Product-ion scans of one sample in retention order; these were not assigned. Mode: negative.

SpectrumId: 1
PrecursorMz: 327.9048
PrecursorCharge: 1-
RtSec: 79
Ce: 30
mz: [126.903]
intensity: [100]

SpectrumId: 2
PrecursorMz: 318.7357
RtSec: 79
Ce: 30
mz: [126.903,318.736]
intensity: [6,100]

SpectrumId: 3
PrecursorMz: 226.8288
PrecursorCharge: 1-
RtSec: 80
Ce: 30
mz: [99.924,199.887,226.829]
intensity: [37,1,100]

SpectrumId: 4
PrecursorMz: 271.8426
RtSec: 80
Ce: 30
mz: [126.903,254.816,271.843]
intensity: [100,9,9]

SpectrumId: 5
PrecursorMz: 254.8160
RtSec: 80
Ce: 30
mz: [126.903,254.816]
intensity: [100,14]

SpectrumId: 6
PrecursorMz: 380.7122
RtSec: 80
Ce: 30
mz: [126.903,380.712]
intensity: [100,20]

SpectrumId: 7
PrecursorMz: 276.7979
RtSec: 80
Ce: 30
mz: [126.903,276.798]
intensity: [73,100]

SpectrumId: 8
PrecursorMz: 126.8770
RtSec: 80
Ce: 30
mz: [126.881,126.903,126.932]
intensity: [1,100,1]

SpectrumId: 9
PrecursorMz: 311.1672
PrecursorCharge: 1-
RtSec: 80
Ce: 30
mz: [183.010,311.167]
intensity: [7,100]

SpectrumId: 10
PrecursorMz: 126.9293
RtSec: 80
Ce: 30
mz: [126.876,126.880,126.903,126.925]
intensity: [1,1,100,1]

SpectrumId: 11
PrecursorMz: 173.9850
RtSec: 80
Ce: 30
mz: [94.028,173.985]
intensity: [100,61]

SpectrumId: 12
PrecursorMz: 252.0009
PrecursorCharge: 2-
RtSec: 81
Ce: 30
mz: [60.370,79.956,101.660,124.015,128.517,137.023,137.418,138.440,144.424,182.447,212.022,212.525,216.979,221.763,228.921,252.001,394.774]
intensity: [6,100,7,30,7,8,9,7,7,7,72,12,47,7,7,79,9]

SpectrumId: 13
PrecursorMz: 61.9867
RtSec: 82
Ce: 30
mz: [61.987]
intensity: [100]

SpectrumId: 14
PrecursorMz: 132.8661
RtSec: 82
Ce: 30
mz: [53.844,75.465,96.826,132.866]
intensity: [2,2,2,100]

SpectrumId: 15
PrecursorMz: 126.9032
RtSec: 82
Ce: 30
mz: [126.881,126.903]
intensity: [1,100]

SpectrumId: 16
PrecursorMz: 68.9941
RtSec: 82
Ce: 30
mz: [68.994]
intensity: [100]

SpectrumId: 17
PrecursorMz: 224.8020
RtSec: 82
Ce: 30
mz: [68.994,79.890,112.984,121.163,126.903,157.927,201.057,203.034,224.802]
intensity: [15,2,39,2,13,2,3,2,100]

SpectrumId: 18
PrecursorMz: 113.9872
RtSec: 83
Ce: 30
mz: [57.897,68.994,69.997,79.945,93.047]
intensity: [7,97,100,8,9]

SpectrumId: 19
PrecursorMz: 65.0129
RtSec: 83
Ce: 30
mz: [64.005,65.013]
intensity: [2,100]

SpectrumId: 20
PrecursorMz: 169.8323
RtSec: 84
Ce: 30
mz: [132.866,134.864,169.833]
intensity: [30,100,28]

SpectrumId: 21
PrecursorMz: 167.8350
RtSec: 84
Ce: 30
mz: [132.866,167.835]
intensity: [100,17]

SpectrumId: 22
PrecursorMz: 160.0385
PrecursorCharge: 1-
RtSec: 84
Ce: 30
mz: [116.927,160.039]
intensity: [1,100]

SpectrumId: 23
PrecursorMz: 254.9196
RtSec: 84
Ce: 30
mz: [174.962,175.023]
intensity: [100,11]

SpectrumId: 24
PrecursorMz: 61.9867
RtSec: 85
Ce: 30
mz: [61.987]
intensity: [100]

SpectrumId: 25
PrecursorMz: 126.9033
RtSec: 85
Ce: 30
mz: [126.903]
intensity: [100]

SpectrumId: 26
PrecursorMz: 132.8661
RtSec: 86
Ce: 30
mz: [69.797,90.930,108.354,132.866]
intensity: [1,1,1,100]

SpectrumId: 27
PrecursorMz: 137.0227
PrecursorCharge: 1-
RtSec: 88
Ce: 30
mz: [93.033,137.023]
intensity: [100,19]

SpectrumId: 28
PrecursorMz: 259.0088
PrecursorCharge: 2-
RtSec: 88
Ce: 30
mz: [79.956,123.007,124.015,137.023,202.340,211.519,216.979,218.993,219.031,219.053,219.533,230.998,259.009,276.929,299.021,351.908,358.106,438.062]
intensity: [100,25,3,17,5,17,23,3,54,4,6,8,76,4,5,3,5,5]

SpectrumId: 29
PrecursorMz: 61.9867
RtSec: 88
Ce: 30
mz: [61.987]
intensity: [100]

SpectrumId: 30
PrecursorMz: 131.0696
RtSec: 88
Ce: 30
mz: [56.709,59.012,62.821,120.740,128.971]
intensity: [62,80,76,100,68]

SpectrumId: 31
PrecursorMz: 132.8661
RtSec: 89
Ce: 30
mz: [53.941,72.925,115.959,132.866]
intensity: [2,2,1,100]

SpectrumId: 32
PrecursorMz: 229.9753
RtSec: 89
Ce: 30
mz: [79.956,150.054]
intensity: [4,100]

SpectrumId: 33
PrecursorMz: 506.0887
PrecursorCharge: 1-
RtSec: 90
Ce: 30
mz: [150.054,230.011]
intensity: [19,100]

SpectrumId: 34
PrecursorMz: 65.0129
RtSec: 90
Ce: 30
mz: [64.005,64.944,65.013]
intensity: [4,1,100]

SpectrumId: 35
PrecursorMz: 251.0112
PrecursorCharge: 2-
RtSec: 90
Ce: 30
mz: [79.956,80.963,96.958,137.023,151.038,163.038,163.542,203.521,204.023,211.033,211.534,251.011,342.109,343.113,393.063,407.043,421.058,422.066]
intensity: [100,4,2,2,2,2,3,23,3,68,12,69,10,2,2,3,6,14]

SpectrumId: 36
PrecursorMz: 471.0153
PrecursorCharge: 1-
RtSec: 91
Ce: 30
mz: [103.874,160.038,200.975,230.012,239.996]
intensity: [16,26,32,100,40]

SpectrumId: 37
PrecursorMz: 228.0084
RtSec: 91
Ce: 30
mz: [50.046,79.956,148.039,188.030,189.054,228.008]
intensity: [4,59,100,74,8,20]

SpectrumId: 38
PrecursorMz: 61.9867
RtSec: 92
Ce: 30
mz: [61.987]
intensity: [100]

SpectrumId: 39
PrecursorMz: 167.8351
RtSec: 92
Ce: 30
mz: [132.866,167.835]
intensity: [100,22]

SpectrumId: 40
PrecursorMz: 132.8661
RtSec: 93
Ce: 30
mz: [51.044,89.298,120.908,132.866]
intensity: [1,1,1,100]

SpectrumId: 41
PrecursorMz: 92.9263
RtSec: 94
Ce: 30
mz: [57.039,64.006,66.897,92.926]
intensity: [14,13,11,100]

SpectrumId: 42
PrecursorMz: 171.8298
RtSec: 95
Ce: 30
mz: [134.864,136.861,171.830]
intensity: [97,100,41]

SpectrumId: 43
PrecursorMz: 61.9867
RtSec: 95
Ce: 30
mz: [61.987]
intensity: [100]

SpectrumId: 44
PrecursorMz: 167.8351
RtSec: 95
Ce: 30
mz: [132.866,167.835]
intensity: [100,23]

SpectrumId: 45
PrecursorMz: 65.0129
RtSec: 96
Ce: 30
mz: [53.691,65.013]
intensity: [1,100]

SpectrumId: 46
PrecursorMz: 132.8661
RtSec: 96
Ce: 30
mz: [53.949,58.052,60.035,62.944,65.982,71.012,79.941,83.879,84.925,87.049,93.023,96.879,100.065,100.115,101.070,118.145,119.910,132.866]
intensity: [1,1,1,1,1,1,1,1,1,1,2,1,1,1,1,1,1,100]

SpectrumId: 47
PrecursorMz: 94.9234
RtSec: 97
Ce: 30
mz: [76.968,94.924]
intensity: [30,100]

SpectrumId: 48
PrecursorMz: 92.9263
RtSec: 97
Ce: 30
mz: [57.067,59.244,65.013,92.926]
intensity: [9,9,10,100]

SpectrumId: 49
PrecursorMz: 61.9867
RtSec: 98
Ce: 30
mz: [61.987]
intensity: [100]

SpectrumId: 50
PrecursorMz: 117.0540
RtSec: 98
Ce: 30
mz: [53.918,59.012,99.924]
intensity: [6,32,100]

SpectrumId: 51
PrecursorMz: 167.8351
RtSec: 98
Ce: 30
mz: [132.866,167.835]
intensity: [100,17]

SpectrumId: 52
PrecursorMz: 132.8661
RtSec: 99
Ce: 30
mz: [54.322,60.526,64.419,72.021,75.125,86.266,132.866]
intensity: [1,1,1,2,1,1,100]

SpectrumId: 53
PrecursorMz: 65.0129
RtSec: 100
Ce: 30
mz: [63.123,65.013]
intensity: [1,100]

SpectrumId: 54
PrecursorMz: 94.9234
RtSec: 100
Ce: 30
mz: [54.531,76.968,82.616,94.923]
intensity: [15,38,16,100]

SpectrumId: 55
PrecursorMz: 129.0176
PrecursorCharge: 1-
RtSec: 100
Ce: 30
mz: [50.053,62.834,67.404,71.905,85.028]
intensity: [22,23,24,23,100]

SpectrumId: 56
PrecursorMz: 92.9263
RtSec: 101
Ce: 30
mz: [58.631,63.858,92.926]
intensity: [13,13,100]

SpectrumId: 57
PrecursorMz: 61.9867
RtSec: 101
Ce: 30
mz: [61.987]
intensity: [100]

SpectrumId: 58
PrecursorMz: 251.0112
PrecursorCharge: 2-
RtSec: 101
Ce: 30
mz: [53.865,59.143,67.985,79.956,80.964,106.495,141.783,162.093,203.521,205.797,211.032,211.535,251.011,342.108,360.171,422.066]
intensity: [4,4,4,100,6,4,4,4,26,5,55,7,54,7,4,7]

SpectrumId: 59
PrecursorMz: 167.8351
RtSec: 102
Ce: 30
mz: [132.866,167.835]
intensity: [100,19]

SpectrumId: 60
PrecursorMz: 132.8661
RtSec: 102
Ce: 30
mz: [111.040,119.146,132.866]
intensity: [2,2,100]

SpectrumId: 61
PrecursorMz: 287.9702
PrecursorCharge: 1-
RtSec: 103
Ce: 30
mz: [64.928,150.054,230.011]
intensity: [2,39,100]

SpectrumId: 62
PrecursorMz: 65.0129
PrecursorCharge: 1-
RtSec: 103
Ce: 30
mz: [64.005,65.013]
intensity: [2,100]

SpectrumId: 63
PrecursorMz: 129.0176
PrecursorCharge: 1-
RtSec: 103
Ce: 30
mz: [52.135,56.839,80.310,82.046,82.659,85.028]
intensity: [14,14,13,14,15,100]

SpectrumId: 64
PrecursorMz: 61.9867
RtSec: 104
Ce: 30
mz: [61.987]
intensity: [100]

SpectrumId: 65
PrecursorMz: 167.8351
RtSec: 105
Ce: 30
mz: [132.866,167.835]
intensity: [100,20]

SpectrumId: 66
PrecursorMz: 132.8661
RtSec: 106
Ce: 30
mz: [53.941,54.017,97.135,132.866]
intensity: [2,2,2,100]

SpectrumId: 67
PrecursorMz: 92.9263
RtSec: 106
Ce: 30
mz: [57.691,92.926]
intensity: [14,100]

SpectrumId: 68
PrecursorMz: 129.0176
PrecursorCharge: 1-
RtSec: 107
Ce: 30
mz: [50.309,85.028,110.205]
intensity: [8,100,8]

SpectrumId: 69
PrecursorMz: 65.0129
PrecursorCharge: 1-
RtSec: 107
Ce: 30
mz: [64.005,64.944,65.013]
intensity: [2,1,100]

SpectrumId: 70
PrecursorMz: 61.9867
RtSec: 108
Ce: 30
mz: [61.987]
intensity: [100]

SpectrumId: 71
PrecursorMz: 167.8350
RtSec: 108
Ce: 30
mz: [132.866,167.835]
intensity: [100,21]

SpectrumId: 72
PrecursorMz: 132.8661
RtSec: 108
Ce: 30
mz: [54.789,98.796,101.120,125.799,132.866]
intensity: [1,2,2,2,100]

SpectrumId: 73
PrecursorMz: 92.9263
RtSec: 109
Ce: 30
mz: [50.640,52.870,65.013,74.462,78.404,81.424,92.926]
intensity: [16,11,17,14,13,14,100]

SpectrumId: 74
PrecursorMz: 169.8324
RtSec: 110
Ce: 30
mz: [132.866,134.864,169.832]
intensity: [35,100,28]

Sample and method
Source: Homo sapiens
Mass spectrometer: Thermo Q Exactive Plus Orbitrap
Method: HILIC, negative mode
Time: time point 18
Material: jejunum lumen supernatant
Run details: factor: Time point 18
Project: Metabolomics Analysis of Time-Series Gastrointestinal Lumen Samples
